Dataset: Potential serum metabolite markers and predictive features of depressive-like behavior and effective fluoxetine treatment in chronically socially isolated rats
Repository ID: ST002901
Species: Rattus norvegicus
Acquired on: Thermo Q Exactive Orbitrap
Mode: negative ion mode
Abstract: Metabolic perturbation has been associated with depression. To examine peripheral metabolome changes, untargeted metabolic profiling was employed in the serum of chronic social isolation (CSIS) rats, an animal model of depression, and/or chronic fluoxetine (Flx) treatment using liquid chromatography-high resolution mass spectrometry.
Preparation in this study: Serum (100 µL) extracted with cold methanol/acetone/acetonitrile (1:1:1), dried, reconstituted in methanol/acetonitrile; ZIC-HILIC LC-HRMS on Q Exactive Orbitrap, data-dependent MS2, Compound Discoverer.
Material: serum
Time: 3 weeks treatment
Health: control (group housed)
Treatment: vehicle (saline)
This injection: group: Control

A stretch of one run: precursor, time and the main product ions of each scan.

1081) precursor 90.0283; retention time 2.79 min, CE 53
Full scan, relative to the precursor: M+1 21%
90.0284 100
72.0174 4
52.0657 3
66.0818 3

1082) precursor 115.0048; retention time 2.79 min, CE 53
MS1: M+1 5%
73.0297 100
99.9269 49
71.0504 21
79.7210 12
73.3388 12
69.4279 12
99.4654 11
96.5181 11
94.3590 10

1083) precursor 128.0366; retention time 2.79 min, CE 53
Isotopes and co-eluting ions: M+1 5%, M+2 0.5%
128.0368 100
82.0305 3
91.9741 2
84.0463 1

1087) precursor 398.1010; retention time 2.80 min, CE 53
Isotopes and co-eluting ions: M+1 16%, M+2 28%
398.1019 100
72.9932 52
59.0137 36
91.9746 24
110.1244 21
376.4514 18
287.1252 18
110.9801 16
102.8640 16

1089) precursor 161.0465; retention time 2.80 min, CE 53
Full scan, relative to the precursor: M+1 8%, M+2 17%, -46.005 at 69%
87.0095 100
99.0466 52
161.0470 36
131.0446 36
144.8484 31

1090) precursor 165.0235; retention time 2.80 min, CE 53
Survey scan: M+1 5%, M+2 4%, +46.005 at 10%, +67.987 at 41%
80.9656 100
165.0242 16
79.9577 16
82.9275 10

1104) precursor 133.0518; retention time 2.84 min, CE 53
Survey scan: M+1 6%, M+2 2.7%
133.0520 100
72.9932 33
71.0139 25
75.0092 17
87.0457 17
57.0344 15
69.0345 13

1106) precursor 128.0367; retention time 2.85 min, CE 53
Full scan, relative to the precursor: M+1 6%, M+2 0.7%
84.9439 100
125.1606 78
91.9742 74
74.6442 60
61.4170 58
51.4628 55

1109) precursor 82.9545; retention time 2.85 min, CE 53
82.9546 100
66.9592 13

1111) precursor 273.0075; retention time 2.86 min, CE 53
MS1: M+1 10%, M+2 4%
134.0388 100
193.0521 85
178.0284 66
133.0308 35
149.0619 27
137.0257 17
98.9568 16
180.0322 15
91.9771 14
195.0564 13
136.0432 12
81.9538 9
142.9315 8
129.8555 8

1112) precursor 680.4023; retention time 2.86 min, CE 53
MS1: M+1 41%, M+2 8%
551.3599 100
91.9762 79
375.3286 46
91.9710 27
457.1871 26
338.0056 25
522.2695 23
70.9130 22
181.0354 21
56.9283 21

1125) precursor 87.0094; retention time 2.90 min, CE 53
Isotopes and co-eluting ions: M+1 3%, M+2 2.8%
87.0094 100
61.9924 14

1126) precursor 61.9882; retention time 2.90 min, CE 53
61.9882 100

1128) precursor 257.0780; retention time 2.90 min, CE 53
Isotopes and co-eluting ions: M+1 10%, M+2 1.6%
91.9756 100
77.1931 57
63.6934 54
52.9288 53
69.3910 53
57.8815 47

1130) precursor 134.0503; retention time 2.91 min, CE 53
134.0503 100
87.0404 8
66.9792 6

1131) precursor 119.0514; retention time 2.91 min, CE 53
72.9933 100
75.0091 80
119.0510 37
73.0297 10

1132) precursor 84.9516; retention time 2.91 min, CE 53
84.9517 100
68.9562 13
52.9610 1
66.0756 1

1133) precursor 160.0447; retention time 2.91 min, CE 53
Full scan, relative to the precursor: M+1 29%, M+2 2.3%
160.0415 100
91.9746 10
149.5795 7
54.4277 7
71.9313 6

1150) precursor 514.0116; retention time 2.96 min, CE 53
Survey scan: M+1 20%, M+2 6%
193.0507 100
134.0386 70
160.0408 54
273.0070 51
91.9753 43
133.0316 28
120.0310 26
314.9376 25
487.2856 24
94.0832 23
133.1778 23

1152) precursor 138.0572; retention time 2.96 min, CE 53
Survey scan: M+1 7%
138.0571 100
108.0469 61
120.0470 24
75.2060 13
90.3609 12

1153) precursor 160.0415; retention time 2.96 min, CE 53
160.0413 100
58.0296 12
136.0224 5
106.9767 5
61.9361 4

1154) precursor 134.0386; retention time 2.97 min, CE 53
134.0397 100
91.9757 87
54.9243 37
53.9088 32

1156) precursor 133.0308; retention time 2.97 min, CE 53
133.0309 100
71.0139 29
57.0343 24
75.0089 22
72.9933 15
90.0764 11
87.0456 11

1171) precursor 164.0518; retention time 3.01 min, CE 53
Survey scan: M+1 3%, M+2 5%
120.0549 100
91.9734 79
115.2139 70
127.4640 70
145.7421 64
109.2528 63
62.6454 58
71.4752 58
53.4240 54

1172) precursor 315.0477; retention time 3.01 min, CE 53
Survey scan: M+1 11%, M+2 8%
79.9577 100
162.0770 87
161.0733 40
147.0535 10
135.0662 9
57.9754 9
134.0624 8
80.9656 8
294.9936 7
69.0408 6
88.9998 6

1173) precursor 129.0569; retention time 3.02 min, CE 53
99.8592 100
79.9577 96
73.8745 94
60.0802 77

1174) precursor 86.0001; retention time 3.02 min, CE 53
86.0001 100

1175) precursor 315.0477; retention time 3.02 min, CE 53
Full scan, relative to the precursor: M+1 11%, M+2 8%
161.0733 100
79.9577 40
81.9536 24
146.0499 22
134.0630 14
102.0616 7
183.1784 7
91.9749 6
57.9754 6
56.9379 5

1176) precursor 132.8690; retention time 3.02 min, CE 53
132.8692 100
71.0140 30
72.9934 28
87.0458 23
75.0088 21
57.0344 17
50.0757 11

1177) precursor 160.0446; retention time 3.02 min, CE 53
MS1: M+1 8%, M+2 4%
160.0417 100
104.3833 30
62.7384 26
101.9616 25

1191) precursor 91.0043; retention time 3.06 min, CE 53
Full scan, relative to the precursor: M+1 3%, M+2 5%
60.1102 100

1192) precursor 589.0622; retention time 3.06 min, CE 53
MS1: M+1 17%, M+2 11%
91.9759 100
193.0510 95
271.2581 57
181.8910 55
139.9063 47
103.0551 46

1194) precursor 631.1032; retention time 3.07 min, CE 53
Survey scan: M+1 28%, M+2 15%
161.0732 100
79.9577 71
315.0490 54
57.9757 19
490.5523 15
134.0629 14
518.7779 14
196.1940 14
146.0496 13
405.6636 12
57.0048 10
71.0252 10
64.9244 10

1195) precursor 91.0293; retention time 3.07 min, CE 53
91.0297 100
74.3641 27
61.1332 26
56.9464 24
54.3853 23

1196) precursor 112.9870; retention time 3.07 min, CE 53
68.9958 100
62.7095 16
50.7859 16
67.2225 15
74.3685 14
86.2001 14
93.4748 13
59.0386 12
53.8717 11

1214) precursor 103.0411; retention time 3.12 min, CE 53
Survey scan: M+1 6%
59.0137 100
103.0411 64
57.0342 33
56.0753 19

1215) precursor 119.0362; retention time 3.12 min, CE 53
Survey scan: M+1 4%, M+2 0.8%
73.9967 100
59.0138 84
75.0093 60
91.9719 58
72.9933 53
91.9770 50

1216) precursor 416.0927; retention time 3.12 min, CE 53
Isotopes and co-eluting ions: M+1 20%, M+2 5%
416.0926 100
71.0141 40
72.9933 36
265.1724 24

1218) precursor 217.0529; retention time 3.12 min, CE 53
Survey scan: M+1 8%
115.0220 100
217.0533 50
204.1913 14
134.9133 13

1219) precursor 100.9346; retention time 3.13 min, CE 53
100.9349 100
91.9732 38
80.9551 35
50.9986 29

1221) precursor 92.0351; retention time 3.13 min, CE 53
92.0353 100
86.2574 33
50.8125 31
86.6781 30
66.0660 29
88.5810 27

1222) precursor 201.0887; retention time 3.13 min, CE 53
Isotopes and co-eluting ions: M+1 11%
58.0297 100
141.0689 97
178.9414 67
135.1630 61
152.8150 57

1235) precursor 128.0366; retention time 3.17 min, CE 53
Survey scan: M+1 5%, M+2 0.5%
128.0367 100
82.0303 3
77.5263 1
84.0462 1

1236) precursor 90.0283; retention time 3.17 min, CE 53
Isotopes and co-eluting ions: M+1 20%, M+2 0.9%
90.0284 100
88.0141 4
88.3683 4
62.0223 4
53.6723 4
57.2244 3

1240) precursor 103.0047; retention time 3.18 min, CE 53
59.0136 100
57.0343 50
73.0297 26
91.9775 18

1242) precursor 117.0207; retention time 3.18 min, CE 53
99.9268 100
73.0297 56
91.9744 34

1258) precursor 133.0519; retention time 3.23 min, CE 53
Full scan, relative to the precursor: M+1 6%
133.0521 100
72.9933 32
71.0139 31
75.0090 23
87.0455 16
69.0344 14
87.0092 13
57.0344 12

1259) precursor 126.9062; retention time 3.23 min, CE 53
126.9064 100
82.9466 1
91.9756 1
82.9968 1

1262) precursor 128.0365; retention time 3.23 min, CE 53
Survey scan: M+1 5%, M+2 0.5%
92.0855 100
119.1208 99
77.9567 98
62.9507 91
61.0366 88

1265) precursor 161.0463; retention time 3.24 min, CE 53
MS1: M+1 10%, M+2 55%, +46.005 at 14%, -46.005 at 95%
87.0094 100
149.4975 82
53.3983 82
59.5006 80
69.5658 75
51.0291 69

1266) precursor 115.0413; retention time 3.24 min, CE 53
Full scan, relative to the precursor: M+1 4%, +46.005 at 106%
64.0348 100
55.6634 84

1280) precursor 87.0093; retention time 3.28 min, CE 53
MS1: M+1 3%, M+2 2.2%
87.0092 100
79.2874 15
52.4528 12

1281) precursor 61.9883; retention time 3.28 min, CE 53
61.9883 100

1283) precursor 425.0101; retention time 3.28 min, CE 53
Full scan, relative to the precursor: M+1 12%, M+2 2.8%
126.9065 100
91.9754 15
386.3700 12
203.9918 10
277.2944 10
173.2259 10
62.0810 9

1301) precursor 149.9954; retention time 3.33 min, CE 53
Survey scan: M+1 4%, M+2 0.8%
149.9956 100
54.2039 56
52.4860 52
81.6818 51
70.3778 47
74.2366 47

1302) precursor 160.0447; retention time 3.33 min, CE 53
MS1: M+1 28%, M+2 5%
91.9748 100
121.3438 85
123.5627 80
155.0680 76
134.7158 73
75.5554 70
57.0113 59

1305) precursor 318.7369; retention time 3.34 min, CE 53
126.9064 100
318.7380 48
64.0328 17
257.1877 17
119.1586 16
156.0448 15
103.1364 13
62.0333 13

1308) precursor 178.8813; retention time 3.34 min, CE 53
91.9753 100
152.4171 98
61.3669 97
88.4041 96
57.9756 89
172.8545 89
158.4424 87
65.4203 81

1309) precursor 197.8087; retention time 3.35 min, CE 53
72.9882 100
78.0263 91
59.1252 85
101.9428 85
67.4730 83

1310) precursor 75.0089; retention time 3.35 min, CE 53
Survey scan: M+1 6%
75.0091 100
53.6622 34
52.9039 32
57.7676 29

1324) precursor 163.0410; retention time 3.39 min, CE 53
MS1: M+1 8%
119.0516 100
163.0415 31
91.9752 16
91.0561 15
64.9491 14

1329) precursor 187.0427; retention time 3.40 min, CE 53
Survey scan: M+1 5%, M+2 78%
115.0221 100
187.0429 62
71.0410 7
50.9799 6

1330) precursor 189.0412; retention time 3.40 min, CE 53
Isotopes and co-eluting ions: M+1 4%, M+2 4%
129.0207 100
99.0098 81
189.0426 39
123.8707 28
54.9778 21

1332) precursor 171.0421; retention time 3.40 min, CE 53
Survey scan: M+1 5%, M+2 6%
100.0414 100
86.9857 25
74.0223 22
68.0368 21

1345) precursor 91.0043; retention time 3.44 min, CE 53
54.8653 100
84.5165 96

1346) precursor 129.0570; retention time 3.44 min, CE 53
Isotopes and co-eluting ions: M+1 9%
129.0573 100
84.9436 77
91.9754 43
124.1503 24
64.8975 22
80.9460 21

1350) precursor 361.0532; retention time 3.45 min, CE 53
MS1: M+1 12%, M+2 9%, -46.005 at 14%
160.0654 100
161.0731 100
275.0164 41
195.0605 39
134.0623 16
80.9656 13
361.0527 11
79.9578 9
241.0295 9
146.0499 7
57.9755 6
79.9537 2

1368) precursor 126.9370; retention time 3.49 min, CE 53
82.9464 100

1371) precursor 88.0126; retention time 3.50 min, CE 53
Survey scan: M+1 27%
88.0128 100
75.5106 28
59.2077 27

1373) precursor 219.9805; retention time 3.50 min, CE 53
94.0387 100
138.0290 31
93.0354 22
219.9797 9
140.0340 4
96.0429 3
66.0430 3
98.9566 3
91.9756 3
82.0303 3
95.0393 2
191.8396 1
114.9631 1

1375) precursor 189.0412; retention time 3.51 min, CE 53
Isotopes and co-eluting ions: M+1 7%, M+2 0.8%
130.0243 100
100.0131 43
91.9737 42
129.0210 40
68.9983 22
175.0213 22
91.9790 17
137.9821 16
95.9645 13

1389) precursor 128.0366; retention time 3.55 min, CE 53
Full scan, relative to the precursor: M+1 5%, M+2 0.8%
128.0368 100
82.0304 3
84.0459 1

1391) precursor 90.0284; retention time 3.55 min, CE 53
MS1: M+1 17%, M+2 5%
90.0284 100
75.9192 3
60.5070 3
52.3308 3
52.5728 3

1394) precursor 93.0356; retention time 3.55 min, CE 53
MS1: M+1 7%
93.0355 100
65.0396 6

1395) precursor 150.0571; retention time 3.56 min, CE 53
93.0354 100
150.0570 29
118.0315 8
106.0057 5
91.9761 4
126.1094 4
65.0396 4
142.0006 4
64.9908 4

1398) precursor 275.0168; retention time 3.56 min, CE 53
79.9577 100
59.0137 98
135.0466 67
195.0672 66
108.0231 25
161.0733 19
160.0654 16
121.0309 11
151.0777 9
136.0543 9
123.0467 8
119.0515 8
151.0413 6
80.9656 6

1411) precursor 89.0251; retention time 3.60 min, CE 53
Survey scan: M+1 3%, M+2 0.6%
89.0250 100
71.0139 3
87.0093 2

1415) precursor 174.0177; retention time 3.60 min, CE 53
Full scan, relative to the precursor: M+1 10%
94.0387 100
79.9577 57
91.9753 35
93.0353 31
124.9148 17
138.8295 17
66.0029 15

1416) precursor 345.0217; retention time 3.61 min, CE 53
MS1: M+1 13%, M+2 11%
160.0653 100
161.0730 70
178.0341 67
57.9757 64
146.0623 55
195.0606 51
345.0231 45
134.0625 23
252.7610 18
189.0767 18
257.9906 17
156.8769 14
79.9576 13

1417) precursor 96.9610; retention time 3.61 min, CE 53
96.9610 100
79.9577 29

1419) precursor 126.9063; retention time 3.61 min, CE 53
126.9064 100
82.9467 12
90.7430 3
73.3316 3
112.4744 3
75.4664 2

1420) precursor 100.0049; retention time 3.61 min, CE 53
100.0050 100
81.0901 42
56.0137 38

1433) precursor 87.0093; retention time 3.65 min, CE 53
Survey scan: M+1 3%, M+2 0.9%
87.0093 100
64.4211 14
59.3177 13
54.0469 12
53.5476 12

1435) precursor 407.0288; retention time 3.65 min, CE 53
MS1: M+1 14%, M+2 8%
93.0355 100
321.7354 91
383.6785 87
164.0180 76
120.0999 69

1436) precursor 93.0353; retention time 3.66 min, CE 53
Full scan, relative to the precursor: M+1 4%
93.0354 100
65.0394 5
65.0143 1

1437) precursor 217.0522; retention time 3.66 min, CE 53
93.0354 100
137.0257 32
96.9610 4
65.0396 3
79.9577 1

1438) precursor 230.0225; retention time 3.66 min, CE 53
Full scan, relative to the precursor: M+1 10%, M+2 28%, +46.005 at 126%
148.5125 100
201.2549 89
57.3015 87
144.1535 85
63.3459 84
55.2109 81

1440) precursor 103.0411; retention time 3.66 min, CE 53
103.0413 100
59.0137 96
73.0297 58
57.0343 44

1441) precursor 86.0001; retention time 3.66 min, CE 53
86.0001 100
75.1918 14
66.1993 13
62.7785 12

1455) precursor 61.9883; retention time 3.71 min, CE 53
61.9883 100

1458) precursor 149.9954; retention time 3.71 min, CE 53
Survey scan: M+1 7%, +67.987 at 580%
93.0356 100
91.9765 51
149.9957 42
106.0059 28
62.9437 15
58.0710 14
